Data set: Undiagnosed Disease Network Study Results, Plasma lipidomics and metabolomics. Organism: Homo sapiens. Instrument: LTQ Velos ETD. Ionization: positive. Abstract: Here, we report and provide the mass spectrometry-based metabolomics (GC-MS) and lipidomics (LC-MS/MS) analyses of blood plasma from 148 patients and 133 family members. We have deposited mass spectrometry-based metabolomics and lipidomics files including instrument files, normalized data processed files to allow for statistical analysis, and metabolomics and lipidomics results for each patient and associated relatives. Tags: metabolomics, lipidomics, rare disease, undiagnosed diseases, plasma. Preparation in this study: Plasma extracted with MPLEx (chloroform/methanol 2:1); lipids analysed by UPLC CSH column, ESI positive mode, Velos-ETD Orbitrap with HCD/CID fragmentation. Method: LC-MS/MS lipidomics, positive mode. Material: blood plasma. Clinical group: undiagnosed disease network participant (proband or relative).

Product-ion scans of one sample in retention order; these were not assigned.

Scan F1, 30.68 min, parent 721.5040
1) 196.2499: 10
2) 249.9140: 13
3) 329.1520: 10
4) 352.2633: 24
5) 353.1202: 14
6) 362.1670: 23
7) 397.1973: 45
8) 436.1440: 11
9) 442.3527: 21
10) 465.2518: 12
11) 487.0712: 12
12) 488.1225: 17
13) 533.5192: 15
14) 537.3010: 10
15) 556.9924: 10
16) 575.0167: 11
17) 578.6758: 18
18) 580.0477: 20
19) 594.1976: 22
20) 597.3158: 63
21) 603.1348: 14
22) 622.4678: 26
23) 624.9707: 18
24) 636.3735: 69
25) 639.1227: 15
26) 660.8187: 27
27) 661.8325: 11
28) 662.9997: 39
29) 663.8217: 18
30) 664.4744: 12
31) 667.8433: 10
32) 675.4589: 43
33) 684.0348: 15
34) 702.4296: 16
35) 703.5959: 100
36) 704.5764: 47

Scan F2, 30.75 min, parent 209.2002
1) 139.1017: 32
2) 148.9911: 100
3) 167.0856: 46
4) 182.0932: 34
5) 190.9560: 68

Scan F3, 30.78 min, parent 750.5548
1) 414.2047: 5
2) 490.2659: 4
3) 607.4023: 21
4) 614.9276: 7
5) 626.6263: 25
6) 635.0680: 10
7) 647.1630: 5
8) 663.4802: 100
9) 665.1190: 5
10) 665.9669: 6
11) 677.7227: 6
12) 690.4564: 8
13) 692.4329: 26
14) 693.2516: 11
15) 704.5205: 4
16) 732.5000: 13
17) 733.6117: 8

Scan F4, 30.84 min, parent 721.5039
1) 184.0618: 8
2) 298.1426: 12
3) 329.8362: 7
4) 352.2198: 13
5) 397.3911: 56
6) 442.4369: 15
7) 480.5298: 12
8) 485.3355: 16
9) 510.7476: 13
10) 534.6005: 7
11) 536.0311: 16
12) 559.4872: 7
13) 568.3929: 7
14) 572.6726: 13
15) 579.1844: 6
16) 595.6025: 14
17) 597.4185: 26
18) 603.8268: 6
19) 604.9194: 29
20) 605.9799: 24
21) 617.4429: 9
22) 635.5065: 39
23) 636.4707: 84
24) 661.2888: 100
25) 662.6218: 39
26) 675.5905: 11
27) 676.4526: 20
28) 677.7101: 19
29) 680.2074: 9
30) 683.2643: 19
31) 684.4088: 13
32) 685.6588: 37
33) 686.6008: 18
34) 702.6163: 23
35) 703.5349: 36
36) 704.5053: 42

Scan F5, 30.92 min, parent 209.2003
1) 100.1348: 12
2) 139.0147: 45
3) 148.9612: 100
4) 153.0437: 5
5) 167.1286: 32
6) 182.1419: 46
7) 190.9207: 73

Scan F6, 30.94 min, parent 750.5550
1) 607.4116: 6
2) 626.5686: 20
3) 634.7543: 16
4) 663.3790: 100
5) 665.4615: 8
6) 690.3163: 11
7) 691.4802: 4
8) 692.4826: 14
9) 708.4717: 7
10) 714.7029: 5
11) 732.8568: 15

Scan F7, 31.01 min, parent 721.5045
1) 172.1827: 2
2) 273.2457: 2
3) 351.1647: 4
4) 352.2889: 4
5) 397.2637: 6
6) 442.1351: 3
7) 469.1559: 2
8) 492.9524: 3
9) 533.5682: 2
10) 579.4933: 2
11) 585.7838: 3
12) 594.5580: 2
13) 595.4000: 2
14) 596.8141: 3
15) 597.5901: 5
16) 598.5093: 3
17) 605.2155: 3
18) 615.5828: 2
19) 621.6015: 3
20) 623.2568: 3
21) 635.2600: 2
22) 636.2706: 9
23) 639.0700: 3
24) 643.6112: 2
25) 656.5038: 2
26) 661.2828: 11
27) 662.5211: 10
28) 663.2393: 2
29) 667.6046: 2
30) 677.7270: 2
31) 679.5413: 3
32) 684.3998: 2
33) 692.7209: 4
34) 703.3905: 15
35) 704.3958: 5
36) 721.5115: 100

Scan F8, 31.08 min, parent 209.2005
1) 100.0224: 15
2) 138.9766: 40
3) 148.9593: 100
4) 152.1841: 6
5) 153.1988: 12
6) 166.9457: 50
7) 167.9120: 4
8) 182.1352: 43
9) 190.9421: 86
10) 192.1257: 5

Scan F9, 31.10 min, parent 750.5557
1) 390.3230: 6
2) 607.3635: 9
3) 626.6673: 10
4) 663.4110: 100
5) 691.8674: 5
6) 692.6837: 6
7) 732.8102: 8

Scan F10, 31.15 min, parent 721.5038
1) 91.9839: 86
2) 165.2100: 82
3) 204.0383: 80
4) 273.9807: 100
5) 296.1246: 92
6) 497.5490: 86
7) 518.7335: 84
8) 567.0515: 87

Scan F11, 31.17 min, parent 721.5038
1) 169.0231: 12
2) 218.8902: 12
3) 223.9229: 16
4) 297.2459: 22
5) 353.2819: 21
6) 390.2458: 15
7) 397.3154: 54
8) 441.3923: 30
9) 442.2853: 12
10) 448.5154: 16
11) 469.2303: 19
12) 478.2730: 12
13) 495.5035: 32
14) 505.7653: 36
15) 520.1098: 15
16) 565.7395: 48
17) 578.5862: 22
18) 585.0412: 25
19) 595.3551: 28
20) 597.3976: 42
21) 598.4500: 12
22) 603.0743: 24
23) 604.9145: 21
24) 606.0645: 35
25) 635.5739: 42
26) 636.3253: 45
27) 636.9820: 76
28) 639.2210: 50
29) 661.3921: 59
30) 662.6042: 82
31) 663.5700: 100
32) 675.5858: 25
33) 685.7753: 26
34) 702.5590: 18
35) 704.2316: 19
36) 705.7070: 12

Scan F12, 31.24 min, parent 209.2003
1) 139.1402: 38
2) 148.9623: 100
3) 166.9991: 53
4) 191.0441: 67

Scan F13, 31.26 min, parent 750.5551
1) 607.4157: 17
2) 610.7975: 6
3) 626.5105: 17
4) 663.3976: 100
5) 665.3377: 10
6) 690.0452: 9
7) 692.5113: 14
8) 732.2910: 21
9) 733.3076: 4

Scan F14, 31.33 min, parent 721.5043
1) 304.2441: 14
2) 319.8343: 13
3) 352.2830: 26
4) 365.0714: 10
5) 397.3406: 42
6) 442.2763: 23
7) 465.5289: 20
8) 467.3386: 20
9) 475.1465: 11
10) 528.1363: 11
11) 547.3026: 17
12) 570.0548: 24
13) 571.1783: 13
14) 580.4880: 11
15) 594.4883: 34
16) 595.3859: 27
17) 597.4807: 37
18) 605.4166: 24
19) 607.5577: 8
20) 633.6348: 9
21) 636.2723: 100
22) 637.2202: 38
23) 639.6312: 45
24) 647.4399: 8
25) 661.2141: 42
26) 662.1381: 19
27) 663.4860: 77
28) 664.3446: 26
29) 677.5328: 13
30) 685.3600: 13
31) 694.6414: 10
32) 699.6642: 17
33) 703.0226: 39
34) 703.7557: 56
35) 704.4495: 8
36) 705.0629: 9

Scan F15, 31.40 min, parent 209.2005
1) 139.0923: 28
2) 148.9707: 100
3) 167.0960: 44
4) 182.1515: 35
5) 190.9516: 54

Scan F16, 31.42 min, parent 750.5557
1) 607.3229: 8
2) 626.5330: 15
3) 646.9380: 4
4) 652.5501: 5
5) 663.4081: 100
6) 665.1417: 7
7) 692.5284: 9
8) 732.4723: 10
9) 733.4097: 13

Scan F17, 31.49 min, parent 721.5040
1) 283.1699: 10
2) 333.2914: 7
3) 367.1252: 11
4) 374.7889: 7
5) 381.1784: 11
6) 385.2901: 8
7) 397.2271: 37
8) 441.3522: 20
9) 533.3885: 7
10) 559.4022: 11
11) 578.2130: 10
12) 580.4584: 17
13) 583.9949: 7
14) 587.6962: 9
15) 591.2822: 11
16) 595.3171: 19
17) 597.5096: 67
18) 601.7800: 16
19) 603.9673: 7
20) 617.6980: 13
21) 636.3422: 100
22) 637.0601: 15
23) 647.3253: 14
24) 660.8538: 12
25) 661.5674: 29
26) 662.8777: 30
27) 663.5810: 38
28) 664.2164: 8
29) 675.6494: 25
30) 677.2589: 11
31) 677.8730: 14
32) 685.6732: 8
33) 702.8763: 37
34) 703.6018: 52
35) 704.4216: 38
36) 712.6235: 16

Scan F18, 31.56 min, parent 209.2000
1) 100.1290: 10
2) 139.0762: 35
3) 149.0020: 100
4) 153.1791: 6
5) 166.9811: 38
6) 182.1981: 38
7) 191.0305: 55

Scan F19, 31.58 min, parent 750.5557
1) 390.3264: 5
2) 607.3815: 9
3) 626.6161: 13
4) 632.5406: 4
5) 634.7216: 5
6) 663.3774: 100
7) 668.8553: 5
8) 690.6430: 10
9) 692.3743: 17
10) 693.3571: 5
11) 714.3422: 5
12) 732.3880: 7
13) 733.5203: 5

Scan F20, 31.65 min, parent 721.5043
1) 184.0730: 26
2) 335.3777: 11
3) 351.1788: 19
4) 353.2510: 19
5) 397.1788: 62
6) 431.2980: 12
7) 442.4297: 11
8) 443.5428: 12
9) 454.4463: 10
10) 468.7940: 26
11) 469.4637: 24
12) 521.1779: 13
13) 537.2139: 12
14) 546.6895: 10
15) 595.2003: 56
16) 597.6135: 15
17) 602.6649: 33
18) 605.5139: 18
19) 617.5119: 16
20) 621.8563: 20
21) 636.3099: 100
22) 637.1065: 46
23) 639.0492: 19
24) 640.0651: 18
25) 658.3974: 12
26) 661.3907: 33
27) 662.3059: 14
28) 663.1356: 61
29) 664.1795: 32
30) 676.8547: 34
31) 677.9597: 40
32) 685.0958: 10
33) 685.7771: 16
34) 686.5129: 23
35) 702.8445: 26
36) 703.6804: 34

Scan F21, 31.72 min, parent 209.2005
1) 100.0965: 13
2) 139.0581: 49
3) 148.9108: 100
4) 153.0819: 5
5) 167.0419: 53
6) 167.9899: 5
7) 182.1855: 62
8) 191.1713: 77

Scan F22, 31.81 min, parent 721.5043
1) 351.2357: 12
2) 397.3146: 30
3) 459.4524: 8
4) 464.1125: 13
5) 469.1647: 18
6) 519.0504: 8
7) 534.9403: 15
8) 578.0577: 10
9) 580.4376: 8
10) 585.9980: 16
11) 594.5212: 18
12) 595.4229: 28
13) 597.5284: 35
14) 601.4407: 15
15) 603.2252: 60
16) 604.8281: 8
17) 605.5063: 18
18) 606.6840: 8
19) 616.9412: 8
20) 629.2350: 12
21) 636.2775: 82
22) 637.1131: 33
23) 639.2486: 14
24) 648.3762: 17
25) 658.8444: 10
26) 661.4767: 100
27) 662.5552: 16
28) 663.6292: 42
29) 664.3180: 8
30) 678.0137: 30
31) 684.9719: 33
32) 686.0513: 11
33) 691.2712: 10
34) 702.6324: 33
35) 703.5968: 40
36) 704.5639: 10

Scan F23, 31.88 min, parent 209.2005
1) 100.1183: 22
2) 139.0248: 34
3) 148.8801: 100
4) 166.1200: 6
5) 167.0594: 37
6) 182.1532: 32
7) 190.9343: 72

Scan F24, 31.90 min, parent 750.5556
1) 387.1106: 6
2) 607.4852: 8
3) 626.6310: 18
4) 627.7145: 5
5) 663.4046: 100
6) 692.4919: 14
7) 714.0988: 5
8) 715.4871: 5
9) 732.5427: 9
10) 733.6088: 8

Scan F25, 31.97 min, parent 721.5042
1) 325.3562: 10
2) 338.8624: 15
3) 352.2838: 28
4) 353.2050: 24
5) 383.4545: 11
6) 397.2241: 16
7) 422.3838: 10
8) 435.0241: 18
9) 438.0686: 13
10) 442.3746: 10
11) 462.3087: 16
12) 492.7732: 11
13) 521.2969: 9
14) 546.3357: 12
15) 568.1854: 16
16) 580.1663: 10
17) 581.4587: 19
18) 595.2418: 11
19) 597.4479: 25
20) 598.6877: 14
21) 603.9174: 15
22) 604.9855: 16
23) 606.2094: 18
24) 633.5693: 13
25) 635.6220: 25
26) 636.3853: 52
27) 660.2521: 12
28) 661.4335: 79
29) 662.4143: 32
30) 663.3737: 42
31) 668.5867: 9
32) 675.3193: 10
33) 685.6285: 19
34) 703.3767: 100
35) 704.3355: 27
36) 705.5322: 11

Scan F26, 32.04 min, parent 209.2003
1) 81.1042: 4
2) 100.1053: 11
3) 139.0542: 30
4) 149.0271: 100
5) 153.1731: 7
6) 166.9952: 38
7) 182.1992: 28
8) 191.0446: 51

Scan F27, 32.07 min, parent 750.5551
1) 539.0020: 4
2) 607.4079: 23
3) 626.5263: 14
4) 634.5674: 9
5) 652.5944: 5
6) 663.3584: 100
7) 664.1536: 4
8) 665.1135: 10
9) 668.6942: 6
10) 690.6619: 10
11) 692.5240: 24
12) 732.6349: 6
13) 733.3564: 7

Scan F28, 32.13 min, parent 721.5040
1) 257.1190: 18
2) 303.0620: 17
3) 316.9751: 10
4) 331.6570: 8
5) 369.2760: 9
6) 389.0375: 15
7) 397.3408: 48
8) 423.4291: 9
9) 443.2316: 17
10) 464.2275: 10
11) 486.5273: 8
12) 490.1066: 15
13) 576.9325: 14
14) 580.4117: 51
15) 589.4327: 15
16) 594.3851: 18
17) 595.3187: 56
18) 597.3992: 56
19) 602.7548: 22
20) 604.3583: 55
21) 605.0559: 21
22) 633.3463: 24
23) 634.5678: 22
24) 636.2915: 70
25) 637.0021: 32
26) 639.2366: 9
27) 661.4787: 91
28) 663.1834: 23
29) 664.1669: 20
30) 665.4208: 11
31) 677.4956: 30
32) 679.4274: 8
33) 685.4614: 9
34) 702.8745: 15
35) 703.5468: 100
36) 704.5406: 57

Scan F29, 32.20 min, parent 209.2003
1) 139.0137: 39
2) 148.9509: 100
3) 153.1295: 9
4) 167.1225: 43
5) 182.1591: 24
6) 190.9891: 57

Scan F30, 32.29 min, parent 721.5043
1) 298.1737: 14
2) 342.1805: 27
3) 353.2458: 35
4) 373.0866: 15
5) 397.2797: 77
6) 419.4820: 21
7) 422.2756: 11
8) 503.2964: 20
9) 525.2699: 11
10) 554.9166: 14
11) 570.1815: 15
12) 578.5834: 22
13) 580.3740: 30
14) 585.7909: 20
15) 594.2784: 33
16) 595.4399: 13
17) 596.4801: 16
18) 597.4678: 49
19) 598.5372: 16
20) 601.5286: 14
21) 604.3806: 24
22) 621.5103: 11
23) 622.7487: 35
24) 623.4215: 62
25) 627.7421: 11
26) 631.2152: 10
27) 635.8937: 91
28) 636.6508: 100
29) 660.6210: 47
30) 661.5779: 52
31) 662.4344: 45
32) 663.3165: 95
33) 664.3741: 31
34) 676.1448: 18
35) 703.5242: 47
36) 704.5578: 25
